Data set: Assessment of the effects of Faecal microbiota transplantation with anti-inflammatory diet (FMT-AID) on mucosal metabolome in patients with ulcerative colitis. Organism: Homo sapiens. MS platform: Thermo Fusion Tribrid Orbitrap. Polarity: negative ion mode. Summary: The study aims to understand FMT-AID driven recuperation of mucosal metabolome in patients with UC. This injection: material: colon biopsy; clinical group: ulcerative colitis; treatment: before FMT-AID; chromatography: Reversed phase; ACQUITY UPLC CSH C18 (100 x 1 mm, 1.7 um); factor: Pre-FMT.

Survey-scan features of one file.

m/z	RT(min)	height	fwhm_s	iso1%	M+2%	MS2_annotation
187.0976	8.40	1.1e6	9	10	-	Azelaic acid, C9H16O4 [M-H]-
137.0243	8.40	1.6e5	30	7	-	C7H5O3-
359.1251	8.45	1.0e6	9	20	-	C18H19N2O6-
145.0869	8.45	2.0e5	12	7	-
91.0035	8.51	5.4e6	18	-	-
130.9440	8.54	9.5e5	44	-	-
100.9334	8.54	8.4e5	128	-	-
115.9205	8.54	8.3e5	128	-	-
286.0947	8.57	1.7e5	11	13	-	C13H12N5O3-
214.1449	8.60	1.4e5	7	-	-
91.0035	8.63	5.3e6	5	-	-
89.0243	8.63	1.1e6	21	-	-
112.9855	8.66	1.4e6	21	-	-
91.0035	8.69	5.1e6	5	-	-
232.0594	8.75	1.6e5	119	22	-
454.2214	8.75	1.3e5	7	19	-
91.0035	8.78	5.0e6	7	-	-
115.9205	8.78	9.5e5	20	-	-
163.0400	8.78	2.4e5	76	11	-	C9H7O3-
242.9436	8.81	2.9e5	313	-	-
201.1132	8.81	2.3e5	9	-	-
91.0035	8.84	5.2e6	20	-	-
100.9334	8.87	9.9e5	14	-	-
112.9855	8.90	1.4e6	59	-	-
294.9860	8.90	1.1e5	12	-	-
310.9311	8.93	1.6e5	218	-	-
112.9855	8.96	1.4e6	12	-	-
228.1606	8.96	2.1e5	7	-	-	C12H22NO3-
115.9205	8.99	1.0e6	20	-	-
179.0713	9.11	1.1e6	9	11	-	Propylparaben, C10H12O3 [M-H]-
251.0926	9.11	1.7e5	9	15	-	C13H15O5-
385.2234	9.11	1.2e5	7	23	-
215.1289	9.14	1.9e5	9	-	-
192.9288	9.14	1.1e5	208	-	-
221.0820	9.17	2.1e5	9	13	-
248.9606	9.17	1.8e5	84	5	-
116.9284	9.20	1.1e6	7	-	-
100.9335	9.20	1.0e6	12	-	-
242.1763	9.25	3.9e6	7	14	-	C13H24NO3-
313.1196	9.25	1.5e6	9	18	2	C17H17N2O4-
251.1290	9.25	3.4e5	9	15	-	C14H19O4-
310.1638	9.25	2.6e5	7	-	-
399.2026	9.25	1.8e5	12	20	-	C20H31O8-
193.0870	9.28	9.4e5	9	13	-
369.2284	9.28	8.7e5	11	20	2	C20H33O6-
390.2499	9.28	5.4e5	7	21	-
249.1134	9.28	2.1e5	9	15	-
380.2211	9.28	1.1e5	5	-	-
100.9334	9.31	1.1e6	11	-	-
383.2440	9.31	3.9e5	11	19	-	C21H35O6-
253.1447	9.31	2.6e5	12	15	-	C14H21O4-
251.0926	9.31	2.6e5	9	12	-
207.1027	9.31	2.2e5	9	-	-
462.2991	9.31	1.8e5	48	27	-	C23H46NO6P [M-H]-
351.2179	9.37	7.5e6	7	22	2	C20H31O5-
660.1679	9.37	7.6e5	7	36	8
419.2053	9.37	6.1e5	7	21	-
333.2073	9.37	3.5e5	7	21	-
329.2335	9.37	3.5e5	11	16	-
387.1945	9.37	3.1e5	7	-	-
414.2135	9.37	2.6e5	7	-	-
451.1431	9.37	2.1e5	7	-	-
309.1706	9.37	1.9e5	9	19	-
315.1967	9.37	1.7e5	7	-	-
101.9336	9.37	1.3e5	137	-	-
646.1888	9.37	1.2e5	7	40	-
173.1183	9.37	1.2e5	9	-	-
91.0035	9.40	4.2e6	9	-	-
513.2455	9.40	1.9e5	7	-	-
353.2334	9.43	9.5e5	7	23	-
229.1446	9.43	1.3e5	7	-	-
420.2506	9.47	2.0e7	9	25	3	C22H34N3O5-
374.2450	9.47	2.6e6	9	23	3	C21H32N3O3-
130.9440	9.47	1.6e6	9	-	-
410.2219	9.47	7.3e5	7	-	-
437.2405	9.49	4.5e5	9	-	-
412.2190	9.49	2.3e5	7	20	-
492.1809	9.49	1.3e5	9	-	-
506.1963	9.52	6.3e5	11	27	4
131.9441	9.52	1.8e5	80	-	-
207.1391	9.52	1.4e5	7	-	-
293.1760	9.58	4.6e6	9	18	-
309.1709	9.58	1.5e6	9	19	-	C17H25O5-
239.1290	9.58	3.8e5	9	-	-	C13H19O4-
361.1634	9.58	2.3e5	7	-	-
236.1055	9.58	1.6e5	7	-	-
397.2597	9.58	1.3e5	16	24	-	C22H37O6-
221.1547	9.58	1.1e5	5	-	-
132.9233	9.61	2.3e5	185	-	-
377.2336	9.61	1.0e5	9	-	-
333.2071	9.64	1.1e6	7	21	-
320.2230	9.64	2.8e5	7	-	-	C19H30NO3-
315.1966	9.64	1.6e5	7	-	-	C20H27O3-
91.0037	9.67	3.9e6	7	-	-
130.9446	9.67	6.9e5	7	-	-
243.1606	9.67	6.0e5	7	-	-
91.0046	9.67	5.9e5	7	-	-
265.1543	9.67	2.9e5	7	-	-
311.1774	9.67	1.6e5	7	-	-
311.1837	9.67	1.1e5	7	-	-
395.2441	9.70	2.4e6	9	23	-
379.2495	9.70	7.6e5	7	21	-	C22H35O5-
187.1338	9.70	5.5e5	7	11	-	C10H19O3-
345.2283	9.70	3.4e5	5	-	-	C18H33O6-
431.2210	9.70	3.0e5	5	-	-
399.2028	9.70	2.4e5	5	19	37	C20H31O8-
441.2497	9.70	2.1e5	5	-	-	C23H37O8-
393.2288	9.70	2.0e5	7	-	-
263.1655	9.73	2.6e5	7	-	-	C16H23O3-
179.0712	9.73	1.6e5	11	-	-
231.1603	9.73	1.4e5	9	-	-
194.0822	9.76	4.1e5	11	9	-
435.2502	9.79	1.7e7	7	26	4	C23H35N2O6-
471.2268	9.79	8.6e5	7	24	29	C23H36ClN2O6-
291.1603	9.79	3.9e5	7	-	-	C17H23O4-
503.2376	9.79	2.3e5	9	-	-	C24H36N2NaO8-
507.2720	9.79	1.7e5	11	27	-
498.2458	9.79	1.3e5	5	-	-	C23H35F2N5O3P-
249.1498	9.82	1.3e5	7	-	-	C15H21O3-
568.3619	9.85	2.0e6	21	29	5
433.2346	9.85	8.0e5	7	24	-
390.2400	9.85	7.6e5	7	21	-	C21H32N3O4-
91.0035	9.88	4.1e6	14	-	-
327.2331	9.88	1.9e6	21	23	3
267.1140	9.88	1.4e6	9	17	-	C16H15N2O2-
450.2991	9.88	2.6e5	20	24	-	C22H45NO6P-
387.2865	9.88	2.2e5	5	-	-
335.2229	9.94	6.1e5	14	21	2
315.2541	9.94	1.3e5	9	-	-
266.1036	9.97	1.7e6	9	14	1
548.2971	9.97	2.9e5	20	26	5
361.2385	10.00	1.4e5	12	25	-	C22H33O4-
480.3097	10.03	9.3e6	18	26	4
303.2331	10.03	7.7e6	18	22	2
403.1583	10.03	2.0e5	20	18	-
371.2205	10.03	1.2e5	21	21	-
311.2228	10.03	1.2e5	9	21	-
100.9335	10.06	1.1e6	9	-	-
488.3146	10.06	1.2e5	20	25	-
279.1967	10.09	1.4e6	7	18	-	FA 17:3;O, C17H28O3 [M-H]-
233.1548	10.09	7.3e5	9	15	-
453.3334	10.09	1.2e5	7	23	-
130.9440	10.11	1.4e6	16	-	-
100.9334	10.11	1.2e6	53	-	-
279.2331	10.14	1.9e5	16	20	-	C18H31O2-
277.1447	10.14	1.3e5	9	17	-
343.2490	10.17	4.1e5	7	20	-	C19H35O5-
453.2859	10.17	2.4e5	7	-	-
379.1579	10.17	1.1e5	16	15	-
130.9441	10.20	1.2e6	11	-	-
115.9206	10.20	1.1e6	11	-	-
221.1548	10.20	2.1e5	5	-	-
441.2495	10.20	1.2e5	14	25	-
281.2124	10.23	2.4e5	7	-	-
293.2124	10.26	2.4e5	9	18	-
315.2542	10.26	2.0e5	9	19	-	C18H35O4-
317.2123	10.29	4.6e5	9	19	-
594.3779	10.29	3.0e5	12	31	7	LPC 20:1, C28H56NO7P [M+HCOO]-
582.5105	10.29	2.8e5	23	36	7	C35H68NO5-
451.3543	10.29	1.1e5	7	25	-
91.0035	10.32	4.2e6	25	-	-
269.2124	10.32	1.8e5	11	15	-
506.3252	10.38	4.9e5	12	25	3
529.2809	10.38	1.8e5	7	-	-
295.2281	10.41	4.5e6	9	19	1	C18H31O3-
481.3648	10.41	1.9e6	7	30	4
271.2280	10.41	5.6e5	9	16	-
567.3109	10.41	2.3e5	7	31	-
363.2154	10.41	1.5e5	7	-	-	C19H32NaO5-
471.3361	10.41	1.4e5	7	-	-
498.3550	10.41	1.4e5	7	-	-
91.0035	10.44	3.6e6	7	-	-
307.2281	10.44	5.2e5	9	22	-
250.1450	10.44	4.9e5	7	14	-
346.1449	10.44	2.1e5	9	23	-
301.2175	10.47	1.6e5	9	18	-
371.2440	10.47	1.5e5	9	22	-
319.2280	10.50	1.3e7	9	22	2
276.1607	10.50	8.2e5	7	18	-
387.2153	10.50	4.0e5	7	24	-
639.4633	10.50	1.7e5	7	46	-	C40H63O6-
343.2279	10.53	7.0e5	7	22	-
512.2993	10.53	1.1e5	7	-	-
91.0035	10.59	4.2e6	14	-	-
329.2487	10.59	3.3e5	11	24	-
826.5612	10.59	3.2e5	41	47	-
347.1716	10.62	4.3e5	5	-	-
297.2436	10.62	3.7e5	11	17	-
498.2628	10.62	2.1e5	14	28	-	LPE 20:5, C25H42NO7P [M-H]-
327.1802	10.62	1.1e5	125	-	-
321.2437	10.65	2.0e6	7	20	2
345.2436	10.68	7.8e5	9	24	3	C22H33O3-
538.3152	10.68	2.4e5	9	28	-
115.9206	10.71	1.1e6	9	-	-
551.3855	10.71	3.3e5	7	35	-	Antioxidant 1024, C34H52N2O4 [M-H]-
450.2628	10.71	2.5e5	16	21	-	LPE 16:1, C21H42NO7P [M-H]-
275.1688	10.71	1.1e5	114	-	-	C14H27O3S-
500.2784	10.77	8.0e6	16	28	4
524.2784	10.77	1.5e6	16	30	4	LPE 22:6, C27H44NO7P [M-H]-
477.2818	10.77	1.7e5	11	13	-
